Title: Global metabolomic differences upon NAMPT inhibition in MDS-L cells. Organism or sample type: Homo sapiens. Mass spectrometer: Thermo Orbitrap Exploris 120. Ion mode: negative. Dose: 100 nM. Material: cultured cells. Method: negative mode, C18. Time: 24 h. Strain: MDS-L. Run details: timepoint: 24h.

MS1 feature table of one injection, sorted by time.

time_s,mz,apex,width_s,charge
182,612.385,5.4e4,5,-
182,117.020,3.2e4,6,-
182,241.996,6.7e4,1,-
182,484.229,5.4e4,10,-
182,211.134,4.6e4,2,-
182,223.028,4.0e4,2,-
182,521.397,3.5e4,3,-
182,512.290,3.1e4,2,-
182,225.113,2.8e4,2,-
183,425.257,2.8e4,2,-
183,367.270,6.0e4,15,-
183,354.204,5.3e4,14,-
183,137.024,4.3e4,6,-
183,179.056,3.0e4,3,-
183,95.952,5.0e4,32,-
183,450.297,4.0e4,8,-
183,249.078,3.9e4,3,-
183,677.449,3.8e4,7,-
183,338.315,3.5e4,2,-
184,285.134,3.5e4,17,-
184,246.106,3.5e4,2,-
184,116.963,3.2e4,14,-
184,513.365,5.5e4,3,-
184,303.109,5.1e4,11,-
184,137.987,4.2e4,8,-
184,302.073,4.1e4,8,-
184,317.251,3.9e4,2,-
184,511.473,2.9e5,2,1
184,134.897,6.2e4,2,-
184,135.042,5.3e4,6,-
184,513.355,4.8e4,6,-
184,338.209,4.7e4,3,-
184,96.009,4.7e4,4,-
184,261.098,4.7e4,11,-
184,315.189,4.3e4,3,-
184,207.012,4.2e4,5,-
184,269.103,4.1e4,7,-
184,215.129,3.7e4,3,-
184,622.534,3.4e4,2,-
184,729.626,3.4e5,3,1
